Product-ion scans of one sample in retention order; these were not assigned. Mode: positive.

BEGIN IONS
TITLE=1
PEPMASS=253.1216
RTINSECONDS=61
93.0688 12
110.0717 12
120.0814 100
121.0868 21
131.0556 17
140.0138 12
158.9276 13
172.9708 12
198.9312 34
200.9286 42
218.9386 14
234.9456 37
235.9442 15
236.9460 21
END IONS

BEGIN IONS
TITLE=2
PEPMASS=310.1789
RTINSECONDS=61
112.0884 40
116.0712 37
126.0540 39
134.0661 26
136.0768 30
139.0968 24
167.1224 27
184.0874 25
213.1252 100
214.1278 30
232.1464 24
254.9529 27
270.9262 46
276.9132 29
END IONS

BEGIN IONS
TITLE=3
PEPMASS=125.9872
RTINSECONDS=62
116.9296 100
120.9419 45
END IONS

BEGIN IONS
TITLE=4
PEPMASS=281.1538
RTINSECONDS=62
91.0556 49
103.0550 24
107.0487 24
110.0727 21
117.0589 16
118.0656 23
119.0494 48
120.0532 25
120.0828 40
129.0710 25
129.1044 31
136.0780 100
154.0654 20
182.0614 33
END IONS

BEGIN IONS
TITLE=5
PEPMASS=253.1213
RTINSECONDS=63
103.0552 15
120.0823 100
121.0869 23
129.1010 13
131.0501 13
183.9132 13
198.9281 17
199.9128 14
200.9292 28
201.9217 20
216.9323 15
234.9460 16
236.9514 21
248.9446 15
END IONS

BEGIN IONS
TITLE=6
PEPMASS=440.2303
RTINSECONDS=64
112.0891 27
116.0726 49
173.0944 100
174.0957 27
182.0849 18
215.0730 19
240.1475 35
268.1376 31
287.1337 23
296.8802 19
330.3903 17
357.8750 17
364.3268 23
440.2285 52
END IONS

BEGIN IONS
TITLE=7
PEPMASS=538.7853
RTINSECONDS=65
127.0888 50
155.0829 100
213.0900 26
349.2420 25
374.0279 28
417.9266 25
441.0336 25
451.4875 25
461.7415 37
480.9997 27
507.5145 26
508.8190 27
516.1808 29
537.2798 33
END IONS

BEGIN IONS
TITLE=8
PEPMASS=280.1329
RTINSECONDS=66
120.0832 32
136.0761 100
147.0939 34
157.0666 34
172.0825 37
173.0756 43
175.0913 57
180.1208 29
182.0605 40
186.9364 39
194.9094 29
200.0717 61
209.0364 29
267.9169 33
END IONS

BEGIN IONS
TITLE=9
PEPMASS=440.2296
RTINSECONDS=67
130.0979 27
156.0871 27
173.0938 100
240.1482 28
256.1587 29
268.1422 33
297.1306 29
308.1382 28
327.1930 27
348.1717 29
350.1985 31
380.2392 28
389.8532 28
440.2345 69
END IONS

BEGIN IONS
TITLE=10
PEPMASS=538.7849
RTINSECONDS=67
155.0849 100
252.1337 40
387.6597 34
412.8685 35
432.1720 35
433.9073 35
444.6857 37
446.1516 38
462.7566 39
480.5109 40
481.4843 40
489.5839 38
507.5037 35
516.5200 41
END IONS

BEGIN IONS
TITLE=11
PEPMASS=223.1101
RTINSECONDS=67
98.9871 9
103.0530 32
110.0727 10
116.9333 14
120.0808 100
121.0857 12
134.9433 23
152.9502 19
158.9747 8
170.9705 10
176.9865 8
179.9766 8
190.8972 8
218.9400 8
END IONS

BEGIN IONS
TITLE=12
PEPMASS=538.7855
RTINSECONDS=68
155.0801 53
252.1389 100
414.8767 50
451.5006 71
461.7538 53
462.2328 50
463.2019 48
471.1642 53
499.0051 48
507.5038 51
510.0094 48
536.2446 55
536.3322 53
538.7839 68
END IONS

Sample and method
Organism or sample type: Homo sapiens
MS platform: maXis
Preparation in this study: Sputum extracted sequentially with ethyl acetate then methanol, dried and redissolved in methanol. Bruker maXis qTOF, water/acetonitrile gradient with 0.1% formic acid, 840 s run, positive ion data-dependent MS/MS.
Study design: Longitudinal sputum samples from cystic fibrosis patients were profiled by untargeted LC-MS/MS to see how the sputum metabolome changes through pulmonary exacerbation, treatment and stable periods. The design also examines patient-to-patient variation, including one patient followed over several exacerbations.
This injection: material: sputum; clinical group: cystic fibrosis; extract: ethyl acetate then methanol; method: Bruker maXis qTOF, positive mode, LC-MS/MS
Title: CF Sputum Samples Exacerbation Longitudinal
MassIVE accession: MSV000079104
